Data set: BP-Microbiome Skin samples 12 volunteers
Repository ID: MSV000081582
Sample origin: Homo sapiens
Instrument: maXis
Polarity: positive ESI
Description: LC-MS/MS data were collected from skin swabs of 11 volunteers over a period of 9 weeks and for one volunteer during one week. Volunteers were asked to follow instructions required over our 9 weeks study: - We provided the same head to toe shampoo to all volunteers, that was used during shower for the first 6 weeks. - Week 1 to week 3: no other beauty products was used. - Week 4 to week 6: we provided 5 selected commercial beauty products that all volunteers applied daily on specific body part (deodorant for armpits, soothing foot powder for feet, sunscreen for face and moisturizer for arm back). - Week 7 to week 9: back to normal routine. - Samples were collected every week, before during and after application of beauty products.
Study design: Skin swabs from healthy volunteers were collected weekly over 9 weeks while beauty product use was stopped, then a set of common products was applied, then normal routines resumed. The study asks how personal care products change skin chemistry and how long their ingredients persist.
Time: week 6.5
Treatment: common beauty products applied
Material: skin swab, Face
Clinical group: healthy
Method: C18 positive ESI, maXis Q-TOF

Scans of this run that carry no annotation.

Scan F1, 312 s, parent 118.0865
mz_values = [118.0859, 89.0363];
intensity_values = [999, 263];

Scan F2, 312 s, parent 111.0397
mz_values = [99.0124, 88.0187, 90.0370];
intensity_values = [999, 467, 205];

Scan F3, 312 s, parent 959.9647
mz_values = [608.0204, 453.1834, 683.2780, 269.1670, 554.0543, 305.1612, 383.0675, 845.4935, 790.3586, 489.2310, 571.3652, 923.2266, 273.1410, 409.1934, 239.1268, 237.1451, 912.6924, 370.1785, 914.2365, 487.1227, 766.2124, 326.1090];
intensity_values = [999, 936, 936, 904, 888, 856, 856, 856, 840, 824, 824, 809, 793, 793, 777, 761, 745, 729, 714, 698, 698, 682];

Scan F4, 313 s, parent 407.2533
mz_values = [121.0426, 389.2455, 369.1695, 385.1042, 107.0845, 405.2180, 122.0414, 363.1971, 405.2581, 251.2125, 357.1569, 389.3456, 250.1550, 393.0337, 360.1914, 371.2354, 357.2020, 385.0662, 215.9953, 390.2798, 389.3849, 223.0077];
intensity_values = [999, 913, 628, 552, 542, 523, 514, 504, 476, 447, 447, 438, 419, 419, 390, 390, 381, 371, 343, 343, 314, 305];

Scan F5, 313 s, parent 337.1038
mz_values = [337.1088, 319.2209, 101.0619, 142.0988, 209.1208, 327.1690, 203.0707, 106.0318, 228.9455, 235.1350, 168.0985, 213.1155, 217.0835, 297.1098, 297.1338, 335.2129, 239.2345, 320.1379, 319.3097, 154.1229, 207.0532, 211.1640];
intensity_values = [999, 523, 516, 500, 500, 484, 468, 412, 404, 404, 396, 389, 357, 357, 357, 357, 333, 317, 301, 285, 254, 206];

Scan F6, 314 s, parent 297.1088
mz_values = [297.1107, 189.1669, 279.2097, 203.2236, 142.9413, 275.1785, 139.1521, 149.0565, 250.2178, 81.0743, 257.2548, 261.1553, 133.0622, 285.1638, 105.0352, 261.2228, 254.2559, 181.0881, 129.0501, 167.1077, 279.2363, 183.1404];
intensity_values = [999, 331, 268, 261, 247, 233, 226, 209, 209, 198, 198, 198, 188, 188, 185, 178, 174, 164, 160, 160, 146, 143];

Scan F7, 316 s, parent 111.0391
mz_values = [79.0183, 99.0100, 88.0188, 97.0262, 102.0295];
intensity_values = [999, 969, 818, 772, 772];

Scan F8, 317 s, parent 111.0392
mz_values = [99.0120, 98.4885, 99.5296, 98.5146, 88.0225, 102.5543, 96.1314, 99.8426, 101.2499];
intensity_values = [999, 675, 605, 526, 421, 272, 263, 184, 184];

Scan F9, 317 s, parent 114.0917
mz_values = [114.0906, 113.0889, 113.0741];
intensity_values = [999, 230, 178];

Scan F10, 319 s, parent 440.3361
mz_values = [440.3341, 279.2328, 149.1367, 261.2267, 228.1252, 261.1041, 421.2568, 147.1159, 343.2738, 251.1402, 181.1631, 355.9071, 183.1378, 233.1609, 270.2805, 205.1640, 317.1395, 81.0725, 201.1631, 290.9334, 329.2436, 99.0437];
intensity_values = [999, 189, 108, 92, 88, 83, 82, 80, 80, 79, 77, 74, 73, 73, 73, 71, 71, 69, 69, 69, 69, 67];

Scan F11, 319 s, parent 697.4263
mz_values = [697.4283, 437.2011, 416.1558, 694.3444, 279.1933, 423.3157, 280.2239, 245.1341, 275.0468, 377.2306, 447.2699, 292.2199, 359.2603, 325.1407, 659.4564, 665.3587, 695.4030, 256.1488, 661.4130, 141.1266, 304.6928, 333.2343];
intensity_values = [999, 516, 429, 422, 416, 409, 396, 389, 382, 375, 375, 369, 369, 355, 355, 349, 349, 342, 342, 329, 329, 329];

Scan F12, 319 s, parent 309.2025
mz_values = [309.1998, 224.0302, 307.1524, 197.0788, 252.0325, 291.1504, 225.0192, 272.8849, 145.0980, 307.2416, 291.2051, 263.2021, 209.1266, 307.1894, 261.1041, 248.1594, 125.0951, 231.2404, 230.2771, 286.6935];
intensity_values = [999, 899, 887, 749, 749, 724, 649, 649, 637, 599, 549, 537, 512, 375, 362, 325, 300, 300, 262, 75];

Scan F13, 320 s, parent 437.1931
mz_values = [437.1945, 435.2792, 417.2892, 174.0947, 95.0838, 397.0443, 139.0561, 282.1407, 80.9526, 199.0372, 121.0375, 237.1054, 403.2478, 419.2216, 279.2365, 351.1676, 108.0867, 245.9253, 147.1189, 180.9893, 268.0041, 359.2566];
intensity_values = [999, 200, 169, 121, 114, 111, 109, 109, 100, 98, 90, 90, 85, 85, 84, 80, 77, 77, 76, 72, 72, 71];

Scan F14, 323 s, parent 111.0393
mz_values = [99.5303, 89.5095, 97.0261, 99.5131];
intensity_values = [999, 608, 136, 136];

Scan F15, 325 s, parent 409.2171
mz_values = [407.2478, 237.1296, 354.2097, 125.0949, 284.1909, 299.2516, 131.0450, 238.1439, 263.1701, 372.2005, 210.9789, 213.1240, 387.1400, 369.1982, 383.8964, 363.1778, 366.2149, 261.1037, 189.1313, 294.1666, 391.2540, 265.2122];
intensity_values = [999, 849, 824, 774, 749, 749, 737, 712, 587, 575, 562, 562, 562, 537, 524, 512, 512, 500, 487, 475, 475, 462];

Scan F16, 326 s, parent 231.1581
mz_values = [109.1016, 192.1368, 161.0802, 171.1357, 217.1436, 212.2079, 204.1343, 107.0865, 198.1405, 231.1615, 199.1407, 153.0904, 203.1253, 213.2285];
intensity_values = [999, 886, 872, 859, 859, 844, 774, 746, 689, 661, 647, 605, 450, 352];

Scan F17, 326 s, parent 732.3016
mz_values = [177.0526, 283.0995, 125.0616, 557.3063, 133.0667, 219.1061, 345.1692, 352.1886, 203.1166, 145.0237, 189.1204, 418.2790, 454.2841, 698.3882, 178.0567, 441.8665, 235.1257, 413.2769, 586.1039, 591.2310, 521.2143, 173.0678];
intensity_values = [999, 453, 434, 421, 414, 408, 408, 408, 394, 375, 361, 361, 361, 355, 348, 342, 335, 335, 335, 335, 329, 315];

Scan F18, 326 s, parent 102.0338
mz_values = [79.0200, 90.5224, 99.5289, 80.4115, 97.0281, 88.8206];
intensity_values = [999, 688, 485, 355, 348, 145];

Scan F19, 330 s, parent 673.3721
mz_values = [148.9850, 331.1556, 639.3121, 671.3762, 221.1472, 150.9849, 365.2457, 165.1251, 332.2295, 353.1362, 366.2988, 236.9430, 497.2308, 199.1267, 275.1487, 673.3629, 111.0811, 423.1027, 136.1156, 164.9585, 188.1048, 655.2932];
intensity_values = [999, 968, 490, 478, 415, 402, 396, 390, 390, 383, 383, 377, 371, 364, 364, 364, 352, 352, 346, 346, 339, 339];

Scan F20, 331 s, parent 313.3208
mz_values = [313.3173, 156.1954, 87.0423, 279.2296, 234.2457, 173.1150, 109.1058, 235.2600, 155.1091, 105.0352, 217.2182, 149.0596, 130.0933, 311.1565, 253.1223, 139.1075, 151.0729, 250.1832, 311.2056, 134.0754, 195.1355, 272.1660];
intensity_values = [999, 406, 390, 385, 374, 337, 299, 272, 267, 262, 256, 251, 246, 235, 224, 219, 214, 208, 208, 198, 198, 187];

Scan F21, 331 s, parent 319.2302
mz_values = [301.2204, 93.0669, 303.2196, 123.1129, 255.1379, 260.1667, 299.2586, 317.1959, 222.2365, 279.0768, 185.1285, 290.2588, 259.1225, 319.2314, 183.0973, 257.2092, 270.2868, 206.1987, 259.1673, 197.1400, 210.1656, 239.1913];
intensity_values = [999, 506, 446, 439, 405, 398, 378, 378, 371, 371, 364, 364, 344, 338, 317, 277, 243, 230, 209, 196, 135, 135];

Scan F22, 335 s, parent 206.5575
mz_values = [105.0369, 195.0503, 197.0107, 147.9833, 106.0359, 179.0070];
intensity_values = [999, 659, 530, 325, 280, 272];

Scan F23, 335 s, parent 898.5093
mz_values = [284.1897, 301.2149, 332.1492, 337.1052, 149.0591, 619.2236, 315.1242, 285.1897, 333.1582, 331.2231, 234.2415, 620.2381, 301.2720, 150.0659, 302.2136, 314.2043, 314.2360, 331.1870, 303.2439, 262.2037, 284.1041, 451.0259];
intensity_values = [999, 552, 492, 400, 343, 302, 249, 229, 188, 161, 137, 129, 115, 113, 109, 109, 106, 104, 101, 98, 96, 96];

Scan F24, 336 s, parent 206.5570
mz_values = [105.0337, 195.0551, 117.0896, 195.0745, 188.9921, 197.0118, 160.9895, 204.0606, 167.0769, 91.8894, 191.1243, 143.9962, 204.0947, 171.1849];
intensity_values = [999, 320, 254, 254, 250, 221, 216, 216, 204, 175, 171, 162, 83, 58];

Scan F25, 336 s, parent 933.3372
mz_values = [619.2236, 337.1021, 620.2194, 267.0513, 332.6538, 413.2248, 620.2579, 286.1787, 609.2713, 364.2929, 149.0607, 876.4725, 338.1096, 340.4178, 399.1226, 389.0892, 311.1251, 649.2347, 337.2818, 639.2595, 451.0025, 285.0666];
intensity_values = [999, 652, 545, 363, 358, 358, 347, 331, 331, 326, 320, 310, 299, 299, 299, 294, 289, 289, 278, 278, 272, 267];

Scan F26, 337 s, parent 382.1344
mz_values = [382.1323, 362.7126, 127.1131, 365.2993, 149.0615, 380.2250, 359.1349, 364.1565, 199.1410, 244.8573, 351.1602, 258.1860, 153.0907, 275.0765, 341.1322, 282.2710, 231.1498, 115.1105, 217.1569, 163.0697, 243.2021, 360.1540];
intensity_values = [999, 496, 327, 327, 320, 320, 314, 314, 308, 308, 295, 289, 276, 276, 270, 264, 251, 245, 245, 239, 239, 226];

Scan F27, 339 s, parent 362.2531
mz_values = [85.0673, 149.0711, 203.1387, 235.2112, 315.2199, 323.6761, 345.1509, 329.2650, 247.2113, 317.1429, 327.2265, 256.0882, 160.0727, 345.2315, 343.1395, 133.1081, 318.2271, 343.2354, 345.2511, 303.1573, 343.2090, 198.9669];
intensity_values = [999, 926, 804, 743, 707, 707, 682, 670, 646, 646, 609, 597, 585, 585, 573, 561, 548, 548, 536, 524, 451, 439];

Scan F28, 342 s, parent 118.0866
mz_values = [118.0879, 98.3426, 105.5186];
intensity_values = [999, 197, 185];

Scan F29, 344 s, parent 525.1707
mz_values = [525.1710, 133.1035, 197.1179, 438.3263, 185.1097, 205.1526, 393.2191, 165.1247, 209.1554, 442.3770, 364.1602, 275.1885, 397.3137, 523.1787, 481.2789, 143.1052, 373.1681, 487.0748, 407.1694, 466.2818, 475.3833, 457.9529];
intensity_values = [999, 283, 252, 240, 236, 224, 220, 216, 216, 212, 208, 205, 205, 201, 197, 193, 193, 193, 189, 181, 181, 177];

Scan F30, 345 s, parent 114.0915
mz_values = [114.0910, 89.1151];
intensity_values = [999, 547];

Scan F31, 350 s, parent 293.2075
mz_values = [293.2042, 107.0721, 111.0832, 175.1137, 291.2418, 224.1074, 277.1738, 229.9481, 277.2168, 288.8887, 183.1188, 219.0915];
intensity_values = [999, 438, 410, 397, 322, 294, 253, 240, 219, 198, 164, 116];

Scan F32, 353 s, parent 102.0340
mz_values = [88.0213, 97.0271, 79.0239];
intensity_values = [999, 539, 507];

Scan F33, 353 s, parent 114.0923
mz_values = [114.0911, 91.5409];
intensity_values = [999, 427];

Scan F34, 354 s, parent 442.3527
mz_values = [442.3528, 427.2467, 315.3044, 335.2219, 408.3532, 147.0802, 191.0032, 127.1152, 248.1654, 362.0007, 405.1658, 140.0751, 271.1633, 229.1483, 232.1964, 381.2563, 437.1987, 235.2050, 359.0188, 85.0283, 439.7337, 291.1942];
intensity_values = [999, 344, 283, 250, 243, 236, 213, 189, 189, 189, 179, 175, 175, 172, 169, 165, 165, 159, 159, 155, 155, 152];

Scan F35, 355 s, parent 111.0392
mz_values = [96.0086, 99.0139, 106.0338, 99.0693];
intensity_values = [999, 767, 521, 116];

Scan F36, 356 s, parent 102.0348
mz_values = [90.5261, 97.0340, 79.0164, 88.0206, 82.7981];
intensity_values = [999, 868, 465, 403, 395];

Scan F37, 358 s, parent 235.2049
mz_values = [119.0813, 176.9733, 127.1131, 133.1012, 119.1052, 175.1480, 122.1026, 213.0226, 81.0761, 217.1948, 194.9967, 113.0572];
intensity_values = [999, 982, 913, 896, 827, 827, 792, 672, 603, 534, 482, 431];

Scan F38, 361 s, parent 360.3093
mz_values = [360.3081, 104.0686, 107.0948, 346.0047, 341.2766, 325.2517, 342.3094, 253.2300, 201.0897, 307.1614, 80.9508, 341.9784, 125.1350, 163.0773, 343.1559, 193.0833, 301.1704, 275.1522, 279.2065, 198.9193, 343.3032, 323.2506];
intensity_values = [999, 571, 554, 546, 529, 512, 495, 470, 453, 437, 420, 420, 403, 378, 378, 369, 361, 353, 319, 311, 285, 269];

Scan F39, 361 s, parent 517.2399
mz_values = [517.2414, 161.0930, 127.0369, 315.9651, 287.0907, 378.2659, 189.1178, 221.1118, 437.3611, 79.0766, 191.1765, 373.9287, 459.1404, 346.3745, 389.1770, 370.1519, 515.3756, 281.2498, 273.9696, 397.2819, 169.1544, 401.1466];
intensity_values = [999, 253, 231, 220, 198, 195, 191, 191, 187, 176, 176, 176, 176, 173, 169, 158, 158, 154, 147, 143, 140, 140];

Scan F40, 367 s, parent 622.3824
mz_values = [542.4222, 543.4261, 525.4016, 365.1264, 250.1268, 542.2330, 157.0887, 544.4362, 604.3157, 135.0971, 300.9843, 195.1523, 543.5531, 620.3430, 299.1110, 488.0756, 163.0823, 301.0394, 585.3962, 147.1020, 473.1927, 567.2484];
intensity_values = [999, 376, 281, 234, 172, 165, 163, 158, 156, 154, 154, 151, 151, 149, 146, 146, 144, 144, 139, 137, 137, 137];

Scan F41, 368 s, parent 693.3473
mz_values = [693.3448, 613.4483, 659.4386, 623.4329, 399.1862, 227.1354, 263.1478, 137.1381, 306.1971, 191.1435, 335.2258, 353.2643, 407.2376, 473.3743, 298.2452, 591.4105, 156.0763, 175.1113, 672.9354, 365.1244, 313.1798, 452.3292];
intensity_values = [999, 441, 357, 305, 297, 281, 273, 269, 261, 257, 249, 245, 241, 241, 237, 233, 229, 225, 225, 221, 213, 209];

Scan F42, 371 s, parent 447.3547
mz_values = [447.3481, 231.1254, 318.7593, 118.0855, 432.1095, 261.1747, 125.8923, 257.1487, 421.2852, 427.1977, 173.9845, 337.1065, 126.0500, 431.3164, 277.1441, 323.2184, 334.1456, 389.3619, 347.2260, 427.1525, 163.0746, 155.1017];
intensity_values = [999, 571, 487, 470, 462, 428, 403, 403, 403, 403, 395, 395, 369, 369, 361, 361, 344, 327, 311, 311, 302, 294];

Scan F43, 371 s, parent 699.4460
mz_values = [699.4385, 365.1964, 697.0917, 113.0932, 348.7279, 433.1267, 684.9888, 355.1685, 178.1681, 368.1657, 669.4793, 261.1361, 629.1567, 338.8022, 321.2344, 180.1664, 173.0941, 525.1310, 263.1477, 664.4377, 125.0972, 497.3286];
intensity_values = [999, 173, 166, 160, 160, 160, 158, 153, 150, 142, 142, 140, 137, 135, 129, 127, 124, 124, 122, 122, 116, 116];

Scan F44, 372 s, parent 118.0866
mz_values = [118.0862, 87.4323];
intensity_values = [999, 185];

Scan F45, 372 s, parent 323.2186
mz_values = [323.2170, 117.0918, 137.0915, 157.1211, 171.1147, 135.1225, 242.9013, 271.2060, 279.2330, 234.1636, 284.9256, 278.1379, 185.0366, 303.2301, 153.0045, 213.1793, 289.2167, 107.0866, 139.0513, 307.0743];
intensity_values = [999, 500, 470, 433, 419, 397, 389, 375, 345, 338, 338, 301, 294, 294, 264, 250, 250, 125, 103, 95];

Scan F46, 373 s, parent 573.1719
mz_values = [573.1718, 233.0819, 194.0845, 149.0590, 190.1197, 535.3206, 571.3416, 133.0829, 542.7607, 276.1093, 518.8315, 149.1270, 559.2889, 269.2062, 371.1852, 135.0855, 375.2369, 505.1772, 243.2825, 275.2379, 333.1579, 417.7428];
intensity_values = [999, 109, 79, 70, 59, 57, 54, 53, 53, 52, 52, 49, 49, 46, 46, 45, 44, 44, 43, 43, 43, 43];

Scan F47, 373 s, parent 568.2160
mz_values = [149.0584, 341.0963, 193.0850, 568.2119, 342.0998, 109.1017, 194.0901, 94.9617, 163.7989, 292.1960, 455.1959, 221.1532, 105.0393, 331.9543, 485.1418, 339.1609, 246.9832, 566.3630, 150.0641, 487.3555, 217.1216, 308.2494];
intensity_values = [999, 503, 451, 321, 276, 250, 214, 204, 198, 198, 188, 185, 182, 175, 175, 169, 162, 159, 156, 156, 152, 152];

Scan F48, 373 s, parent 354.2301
mz_values = [107.0722, 90.9182, 211.2014, 128.1236, 145.1052, 123.1196, 323.1756, 312.2481, 317.1288, 308.2908, 344.2062, 251.0173, 270.2444, 257.1583, 217.1626, 227.1503, 245.2181, 326.3102, 144.0367, 186.1307, 135.0809, 310.2981];
intensity_values = [999, 657, 657, 579, 561, 552, 526, 508, 473, 464, 438, 430, 430, 386, 377, 377, 377, 368, 350, 342, 333, 324];

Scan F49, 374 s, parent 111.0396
mz_values = [107.0105, 99.0120, 87.0043, 88.0220];
intensity_values = [999, 959, 918, 702];

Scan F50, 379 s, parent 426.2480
mz_values = [243.1638, 149.0588, 322.3095, 245.1713, 265.2156, 105.0341, 135.1155, 197.0145, 84.0692, 215.1196, 148.9764, 251.1274, 365.2343, 338.6960, 406.2991, 403.1596, 407.3296, 409.2125, 323.0861, 381.1944, 402.1823, 171.1172];
intensity_values = [999, 833, 553, 320, 253, 245, 245, 237, 233, 229, 225, 217, 217, 201, 194, 186, 186, 186, 182, 178, 178, 170];

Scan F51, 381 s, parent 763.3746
mz_values = [421.2318, 421.3393, 201.1263, 419.1823, 340.3957, 469.1750, 189.1123, 312.3008, 177.1135, 233.9933, 435.3346, 253.1698, 305.1786, 296.0758, 420.1760, 420.3349, 311.1811, 592.1937, 374.7748, 365.1400, 422.7103, 339.1620];
intensity_values = [999, 296, 279, 279, 270, 257, 253, 249, 244, 240, 236, 232, 232, 223, 223, 223, 219, 219, 214, 210, 210, 206];

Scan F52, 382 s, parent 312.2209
mz_values = [107.0886, 151.0728, 310.0913, 164.1094, 265.2447, 296.2331, 281.2029, 293.2025, 183.1107, 112.1248, 92.0990, 297.2450, 119.0878, 157.0886, 296.3391, 95.0527, 276.2379, 300.2016, 237.1174, 100.0751, 237.9692];
intensity_values = [999, 983, 983, 952, 843, 702, 687, 687, 671, 656, 640, 640, 593, 577, 577, 562, 515, 500, 484, 422, 94];

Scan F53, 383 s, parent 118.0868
mz_values = [118.0874, 118.0379, 117.3306];
intensity_values = [999, 249, 194];

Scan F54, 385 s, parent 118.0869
mz_values = [118.0861, 118.1179, 118.0552];
intensity_values = [999, 221, 40];

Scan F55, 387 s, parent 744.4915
mz_values = [133.0855, 578.1137, 744.4818, 688.0828, 649.4471, 644.4976, 275.1950, 652.3486, 365.1280, 323.0862, 248.1342, 108.0494, 155.0992, 194.0153, 550.2660, 633.0320, 273.2231, 566.7606, 739.4755, 134.0869, 443.1464, 156.1433];
intensity_values = [999, 968, 836, 816, 805, 764, 673, 673, 652, 632, 622, 601, 591, 591, 591, 591, 581, 581, 581, 560, 560, 540];

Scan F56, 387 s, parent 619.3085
mz_values = [619.3090, 499.3600, 539.4170, 221.1439, 284.1508, 500.3608, 309.1922, 133.0851, 199.1211, 259.1640, 195.0596, 403.3112, 177.0869, 387.3161, 549.5897, 248.9207, 83.0841, 363.2461, 380.3175, 335.1600, 343.2292, 429.2625];
intensity_values = [999, 79, 68, 44, 42, 36, 35, 35, 34, 32, 32, 31, 30, 30, 30, 29, 28, 28, 28, 27, 27, 27];

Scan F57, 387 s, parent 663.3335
mz_values = [663.3350, 543.3890, 544.3909, 661.3925, 221.0762, 265.1022, 239.0907, 133.0851, 221.1294, 270.9342, 582.1737, 111.1209, 135.1108, 335.1927, 661.4806, 245.1463, 237.0654, 99.1148, 280.1804, 276.1652, 484.3360, 549.1750];
intensity_values = [999, 111, 97, 88, 52, 51, 48, 47, 46, 45, 44, 43, 41, 41, 41, 41, 39, 39, 39, 38, 37, 37];

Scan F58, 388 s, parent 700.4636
mz_values = [605.4247, 606.4224, 601.4680, 600.4612, 697.4280, 584.4543, 700.4639, 343.2734, 295.6892, 133.0874, 142.9579, 179.1165, 261.1327, 339.1936, 291.2451, 150.0995, 87.0497, 255.1251, 257.7737, 679.3962, 235.0891, 133.1057];
intensity_values = [999, 380, 327, 304, 181, 155, 143, 125, 120, 118, 118, 118, 117, 113, 110, 105, 104, 102, 102, 100, 99, 97];

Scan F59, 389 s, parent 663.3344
mz_values = [663.3339, 395.1785, 175.1083, 543.3850, 636.3715, 562.3987, 177.1094, 147.0776, 584.4200, 223.1387, 262.1196, 396.1857, 479.2607, 560.4026, 225.1350, 311.2191, 311.2998, 119.0855, 133.0941, 406.2224, 609.3976, 659.9042];
intensity_values = [999, 315, 181, 150, 124, 121, 116, 110, 108, 105, 101, 101, 96, 94, 90, 90, 88, 87, 87, 85, 85, 85];

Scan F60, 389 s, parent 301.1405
mz_values = [301.1440, 137.1029, 265.2152, 99.0455, 267.2295, 85.1057, 193.0774, 141.0932, 259.0837, 245.2239, 237.2243, 111.1207, 247.2296, 285.2441, 88.0391, 205.1123, 237.0988, 266.2230, 201.1711, 283.2230, 284.2343, 205.1948];
intensity_values = [999, 337, 303, 282, 265, 252, 248, 239, 235, 226, 218, 205, 201, 201, 196, 196, 192, 175, 158, 128, 128, 94];

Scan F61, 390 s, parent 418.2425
mz_values = [187.0225, 169.0137, 186.2335, 271.0781, 377.7784, 234.1542, 416.3174, 416.3823, 215.0209, 272.0904, 284.0669, 416.3539, 185.0283, 123.0070, 155.1065, 198.0173, 86.0989, 402.2179, 95.0836, 243.0847, 271.1239, 376.2615];
intensity_values = [999, 963, 745, 672, 500, 481, 481, 481, 472, 472, 472, 472, 445, 436, 436, 436, 418, 418, 409, 409, 409, 409];

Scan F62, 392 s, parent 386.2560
mz_values = [107.0709, 289.2731, 188.1232, 369.2229, 237.1787, 267.1941, 124.9927, 290.2760, 170.1149, 330.8287, 217.1420, 370.2320, 135.1152, 344.4126, 368.2702, 371.2425, 113.0952, 273.1869, 291.2835, 324.3201, 335.2911, 325.2336];
intensity_values = [999, 738, 563, 540, 383, 378, 372, 349, 331, 320, 314, 314, 302, 290, 290, 285, 279, 273, 273, 273, 273, 267];

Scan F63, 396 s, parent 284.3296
mz_values = [284.3299, 218.9679, 240.7742, 259.1705, 186.0167, 263.0574, 111.0817, 127.0771, 265.2480, 223.2007, 153.1643, 231.2039, 267.1389, 164.1501, 199.2053, 97.1006, 253.1445, 113.1312, 123.1173, 125.1328, 268.1568, 154.0957];
intensity_values = [999, 206, 190, 182, 177, 177, 174, 169, 169, 159, 156, 153, 153, 151, 151, 145, 145, 143, 143, 135, 135, 132];
